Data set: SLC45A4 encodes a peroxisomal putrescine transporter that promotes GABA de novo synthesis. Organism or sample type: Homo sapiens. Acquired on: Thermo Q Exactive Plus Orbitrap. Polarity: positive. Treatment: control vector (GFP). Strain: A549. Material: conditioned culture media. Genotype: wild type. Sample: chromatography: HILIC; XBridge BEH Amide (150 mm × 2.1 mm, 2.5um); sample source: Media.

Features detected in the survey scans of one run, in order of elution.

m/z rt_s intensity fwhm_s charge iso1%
564.359 549 4.0e4 31 - -
108.081 550 3.9e4 11 - -
199.039 551 3.9e4 3 - -
119.086 553 5.1e4 8 - -
584.356 553 3.9e4 13 - -
178.881 554 4.4e4 13 - -
76.076 555 4.1e4 57 - -
139.012 557 4.4e4 18 - -
184.889 557 8.4e4 35 - -
481.317 558 4.1e4 27 - -
366.139 558 4.8e4 37 - -
203.934 559 7.6e4 97 - -
163.907 559 3.8e4 20 - -
87.067 560 7.9e4 73 - -
197.090 560 6.6e4 83 - -
144.066 560 4.4e4 3 - -
158.067 563 3.8e4 7 - -
178.022 563 6.5e4 79 - -
108.056 563 5.7e4 64 - -
114.067 564 4.4e4 28 - -
298.150 565 6.0e4 48 - -
342.176 565 4.5e4 14 - -
228.983 565 4.3e4 12 - -
200.201 565 4.0e4 13 - -
95.024 566 3.8e4 4 - -
338.108 567 4.4e4 38 - -
189.073 567 1.4e5 79 - -
320.035 567 9.7e4 8 - -
226.034 567 6.5e4 17 - -
252.189 567 4.8e4 248 - -
298.053 568 1.8e5 11 - -
215.053 568 4.4e4 8 - -
327.141 568 1.4e5 13 - -
271.079 568 5.7e4 13 - -
151.087 568 4.1e4 9 - -
201.037 569 4.6e4 4 - -
142.086 570 4.3e4 67 - -
245.063 570 4.2e4 9 - -
584.356 570 4.0e4 6 - -
125.071 570 1.9e5 734 - -
140.045 570 8.8e4 33 - -
399.250 570 7.8e4 44 - -
164.079 570 5.9e4 376 - -
131.057 570 5.0e4 89 - -
266.160 570 4.4e4 33 - -
182.081 570 4.3e4 19 - -
222.149 570 4.3e4 10 - -
380.255 570 4.3e4 23 - -
384.795 570 3.9e4 2 - -
392.264 571 1.5e5 18 - -
406.280 571 1.5e5 28 - -
195.114 571 1.1e5 226 - -
221.078 571 8.5e4 81 - -
170.137 571 6.0e4 549 - -
302.269 571 5.1e4 18 - -
179.118 571 5.0e4 27 - -
220.916 571 4.9e4 11 - -
184.097 571 4.7e4 13 - -
197.128 571 3.9e4 37 - -
240.108 571 6.4e4 18 - -
126.066 571 6.4e4 62 - -
164.092 571 5.3e4 60 - -
188.092 571 5.1e4 79 - -
191.091 571 4.9e4 120 - -
103.039 571 4.3e4 36 - -
227.175 571 4.2e4 20 - -
294.155 571 1.8e5 217 - -
183.051 571 1.3e5 24 - -
222.062 571 1.1e5 39 - -
206.139 571 1.0e5 806 - -
240.906 571 9.2e4 9 - -
210.113 571 5.2e4 60 - -
272.258 571 4.3e4 18 - -
185.081 571 4.3e4 33 - -
185.117 571 4.1e4 14 - -
95.086 571 3.9e4 10 - -
204.123 571 3.9e4 13 - -
131.082 571 3.8e4 46 - -
200.128 572 1.6e5 540 - -
382.837 572 1.6e5 8 - -
315.123 572 1.3e5 149 - -
278.862 572 1.2e5 9 - -
371.316 572 1.1e5 62 - -
184.035 572 9.0e4 9 - -
259.154 572 8.8e4 91 - -
388.342 572 8.7e4 50 - -
238.180 572 6.4e4 402 - -
144.934 572 6.1e4 13 - -
278.211 572 5.2e4 84 - -
227.128 572 5.0e4 33 - -
194.147 572 4.7e4 414 - -
167.107 572 4.7e4 37 - -
112.076 572 4.4e4 49 - -
200.237 572 4.3e4 34 - -
150.076 572 4.1e4 14 - -
211.097 572 3.9e4 2 - -
240.131 572 4.7e4 41 - -
442.770 572 4.5e4 4 - -
235.951 572 4.3e4 4 - -
318.264 572 4.2e4 26 - -
153.091 572 3.8e4 10 - -
101.060 572 5.4e4 534 - -
157.050 572 5.0e4 194 - -
252.977 573 1.4e5 6 - -
372.927 573 4.8e4 4 - -
293.098 573 4.6e4 6 - -
203.092 573 4.6e4 52 - -
185.019 573 4.5e4 4 - -
133.028 573 8.8e4 6 - -
198.062 573 5.0e4 27 - -
481.317 573 4.2e4 7 - -
248.022 573 4.1e4 2 - -
362.225 573 2.0e5 196 - -
158.913 574 1.3e5 11 - -
437.815 574 6.6e4 5 - -
196.097 574 6.6e4 43 - -
432.859 574 5.4e4 5 - -
276.196 574 5.1e4 12 - -
160.097 574 4.9e4 92 - -
95.025 574 3.8e4 16 - -
198.113 575 5.0e4 68 - -
154.123 575 4.3e4 17 - -
442.147 575 6.0e4 7 - -
264.884 575 5.5e4 8 - -
256.264 575 5.0e4 52 - -
228.123 575 4.4e4 13 - -
169.086 575 3.9e4 8 - -
419.316 575 7.5e4 44 - -
237.159 575 4.2e4 10 - -
230.139 577 4.0e4 74 - -
144.066 577 4.1e4 14 - -
222.149 577 4.0e4 11 - -
162.076 577 1.3e5 54 - -
206.102 577 5.7e4 43 - -
213.087 577 5.6e4 7 - -
206.067 577 5.4e4 528 - -
309.217 577 4.3e4 25 - -
244.227 577 4.3e4 28 - -
97.065 577 4.2e4 42 - -
155.107 577 3.9e4 12 - -
250.057 578 8.2e4 15 - -
158.056 578 7.3e4 23 - -
231.098 578 6.0e4 7 - -
243.064 578 5.8e4 53 - -
168.066 578 5.1e4 8 - -
85.040 578 4.7e4 96 - -
326.196 578 4.3e4 15 - -
179.128 578 3.9e4 5 - -
123.100 578 3.8e4 9 - -
402.117 578 3.8e4 4 - -
119.086 578 5.7e4 200 - -
183.077 578 4.5e4 48 - -
173.067 578 4.0e4 15 - -
162.112 578 3.9e4 3 - -
278.132 578 3.9e4 9 - -
129.077 578 2.1e5 442 - -
297.217 578 1.2e5 88 - -
113.046 578 9.2e4 93 - -
354.264 578 4.5e4 29 - -
203.068 579 2.1e5 42 - -
249.073 579 1.4e5 18 - -
284.870 579 8.9e4 22 - -
167.118 579 5.0e4 330 - -
115.095 579 4.2e4 21 - -
243.083 579 3.8e4 7 - -
269.150 579 3.8e4 9 - -
298.101 579 2.0e5 7 - -
264.846 579 7.9e4 14 - -
106.050 579 5.6e4 34 - -
113.054 579 4.2e4 42 - -
182.067 580 9.2e4 528 - -
215.053 580 3.9e4 8 - -
87.056 580 3.8e4 22 - -
253.080 580 4.9e4 7 - -
174.149 580 4.5e4 44 - -
194.154 581 5.9e4 201 - -
175.108 581 4.6e4 26 - -
143.082 581 4.5e4 65 - -
226.144 581 6.7e4 535 - -
201.037 581 5.7e4 13 - -
247.227 581 4.9e4 95 - -
385.209 581 4.0e4 4 - -
146.093 581 5.0e4 99 - -
256.154 581 4.7e4 61 - -
198.185 581 4.4e4 85 - -
344.207 582 4.4e4 15 - -
183.113 582 3.9e4 33 - -
206.129 582 4.6e4 89 - -
213.160 582 4.5e4 195 - -
179.128 583 3.9e4 8 - -
89.048 583 4.0e4 18 - -
244.094 584 1.6e5 250 1 20
173.129 584 4.5e4 55 - -
131.082 584 4.0e4 22 - -
328.212 584 4.7e4 73 - -
389.258 584 4.6e4 103 - -
301.056 584 4.2e4 3 - -
207.123 584 3.8e4 23 - -
203.151 585 4.1e4 12 - -
271.079 586 5.4e4 61 - -
157.080 587 7.0e4 80 - -
274.959 587 4.5e4 12 - -
386.238 587 4.3e4 15 - -
226.034 587 7.0e4 67 - -
158.096 587 3.8e4 8 - -
179.118 587 4.5e4 50 - -
481.317 588 4.5e4 36 - -
200.201 590 3.9e4 28 - -
222.149 591 3.9e4 9 - -
172.058 592 6.1e4 214 - -
233.079 592 8.8e4 347 - -
114.067 592 4.0e4 27 - -
240.180 593 3.9e4 10 - -
160.062 593 5.0e4 129 - -
105.043 593 4.6e4 63 - -
338.108 593 4.3e4 67 - -
268.175 593 4.3e4 48 - -
126.092 593 4.1e4 4 - -
460.276 593 4.0e4 5 - -
205.033 595 5.0e4 62 - -
584.357 595 4.1e4 13 - -
230.989 596 1.1e5 61 - -
226.165 596 3.9e4 4 - -
154.123 596 3.8e4 19 - -
337.105 596 2.1e5 336 - -
230.079 596 1.2e5 563 - -
186.995 596 4.4e4 56 - -
157.170 596 3.9e4 24 - -
181.134 596 4.5e4 78 - -
157.083 596 4.4e4 71 - -
393.298 597 5.6e4 223 - -
120.102 597 4.2e4 37 - -
208.118 598 5.3e4 125 - -
209.078 598 4.4e4 46 - -
239.089 598 8.2e4 370 - -
167.107 598 4.2e4 6 - -
365.136 599 2.0e5 211 - -
317.209 599 3.9e4 15 - -
203.934 600 5.2e4 58 - -
380.254 600 4.0e4 14 - -
151.087 600 4.4e4 6 - -
402.117 601 4.6e4 21 - -
106.050 603 4.1e4 17 - -
564.359 603 3.9e4 15 - -
366.139 604 5.1e4 84 - -
227.128 604 4.0e4 39 - -
244.227 605 3.8e4 40 - -
97.065 606 4.0e4 19 - -
184.889 606 5.8e4 60 - -
195.155 607 1.4e5 27 - -
263.013 607 1.1e5 30 - -
214.984 609 4.2e4 56 - -
245.099 609 4.1e4 36 - -
299.110 610 1.2e5 211 - -
259.115 610 4.0e4 12 - -
264.060 610 7.8e4 184 - -
460.276 611 4.3e4 14 - -
269.016 612 1.3e5 65 - -
354.264 613 4.4e4 42 - -
240.131 619 4.1e4 11 - -
253.044 619 6.3e4 69 - -
160.097 620 3.9e4 41 - -
150.113 620 3.9e4 1 - -
256.154 621 4.1e4 22 - -
584.356 621 4.2e4 10 - -
107.967 622 8.1e4 57 - -
163.983 622 4.9e4 48 - -
540.330 623 4.2e4 7 - -
240.180 623 3.8e4 36 - -
224.164 624 5.4e4 13 - -
182.978 624 1.7e5 63 - -
225.052 624 1.4e5 231 - -
197.968 624 5.7e4 215 - -
143.082 626 4.4e4 19 - -
134.967 626 1.3e5 50 - -
222.005 627 5.2e4 62 - -
247.034 628 9.3e4 67 - -
207.123 628 3.9e4 27 - -
301.056 628 4.4e4 51 - -
254.005 629 1.7e5 63 - -
232.023 629 7.0e4 69 - -
226.165 629 3.8e4 22 - -
208.935 630 4.0e4 55 - -
249.050 631 1.4e5 203 - -
296.100 631 6.7e4 216 - -
115.123 632 5.0e4 89 - -
227.128 632 4.1e4 11 - -
128.107 632 4.1e4 18 - -
220.044 632 3.9e4 47 - -
309.217 632 3.9e4 20 - -
392.287 633 4.1e4 13 - -
133.097 634 9.5e4 67 - -
185.165 635 3.9e4 25 - -
114.067 635 4.5e4 12 - -
564.359 636 4.4e4 35 - -
385.210 636 3.9e4 13 - -
259.105 636 3.9e4 17 - -
177.038 636 4.6e4 56 - -
650.395 636 4.4e4 9 - -
335.181 638 5.4e4 182 - -
240.131 638 4.1e4 43 - -
200.237 638 4.0e4 51 - -
680.442 639 4.8e4 110 - -
460.276 639 4.8e4 41 - -
503.330 639 4.4e4 14 - -
372.259 639 4.2e4 2 - -
301.088 640 5.6e4 18 - -
174.149 640 4.8e4 36 - -
219.110 641 8.9e4 77 - -
252.171 642 6.4e4 138 - -
164.092 642 4.9e4 42 - -
584.356 642 4.5e4 26 - -
196.097 642 4.1e4 14 - -
420.279 642 7.0e4 88 - -
210.113 643 3.8e4 4 - -
266.160 643 3.8e4 6 - -
120.095 644 4.1e4 2 - -
197.127 644 4.0e4 16 - -
151.197 644 6.8e4 61 - -
230.139 644 4.1e4 23 - -
181.061 644 1.1e5 21 - -
197.101 645 1.1e5 25 - -
361.271 645 8.0e4 17 - -
150.179 645 6.4e4 63 - -
202.118 645 5.7e4 25 - -
293.116 645 4.8e4 20 - -
138.066 645 4.7e4 4 - -
392.287 645 4.4e4 18 - -
401.207 645 1.0e5 184 - -
383.252 645 7.0e4 16 - -
427.166 645 4.1e4 5 - -
182.145 646 7.6e4 25 - -
164.092 646 4.2e4 2 - -
628.383 646 4.3e4 9 - -
132.066 646 4.0e4 6 - -
303.046 646 1.2e5 27 - -
89.090 646 7.4e4 39 - -
259.116 646 6.5e4 44 - -
160.097 646 3.8e4 3 - -
219.095 647 5.9e4 26 - -
120.095 647 4.8e4 19 - -
540.330 647 4.6e4 6 - -
84.056 647 4.3e4 72 - -
389.257 648 5.0e4 72 - -
340.144 648 4.9e4 21 - -
318.264 648 4.3e4 10 - -
302.196 648 4.2e4 2 - -
277.103 648 4.0e4 3 - -
153.125 649 1.7e5 33 - -
157.170 649 5.0e4 119 - -
650.396 649 4.4e4 3 - -
183.143 649 1.8e5 29 - -
343.039 649 5.3e4 26 - -
268.176 649 4.0e4 8 - -
323.080 649 7.1e4 28 - -
354.264 649 4.5e4 82 - -
326.254 650 6.3e4 548 - -
481.317 650 5.2e4 66 - -
185.111 650 4.5e4 18 - -
328.211 650 4.0e4 17 - -
402.117 650 4.0e4 3 - -
188.092 650 4.1e4 18 - -
128.082 650 3.9e4 3 - -
146.092 650 7.3e4 48 - -
164.112 651 1.3e5 26 - -
181.062 651 1.2e5 14 - -
136.111 651 8.6e4 32 - -
322.212 651 4.0e4 3 - -
128.107 651 3.9e4 3 - -
181.218 651 1.0e5 14 - -
177.108 651 6.6e4 30 - -
180.107 651 1.2e5 34 - -
240.180 651 4.6e4 9 - -
132.077 651 4.4e4 24 - -
133.099 652 1.5e5 23 - -
244.227 652 4.1e4 16 - -
131.111 652 1.1e5 31 - -
129.114 652 6.6e4 32 - -
237.133 652 4.9e4 183 - -
131.101 652 4.2e4 16 - -
112.087 652 8.9e4 34 - -
301.098 653 1.3e5 32 - -
310.222 653 4.1e4 79 - -
176.116 654 6.7e4 25 - -
157.083 654 4.2e4 4 - -
151.087 654 3.9e4 5 - -
198.185 655 4.0e4 12 - -
133.112 656 5.1e4 27 - -
175.001 657 4.2e4 29 - -
205.033 657 4.2e4 9 - -
460.275 658 4.2e4 3 - -
206.129 658 4.1e4 6 - -
85.040 658 4.1e4 11 - -
105.043 658 4.0e4 5 - -
157.083 659 4.6e4 17 - -
404.249 659 3.8e4 5 - -
200.004 659 3.8e4 7 - -
148.110 660 4.5e4 21 - -
138.066 660 3.9e4 8 - -
134.118 661 4.1e4 19 - -
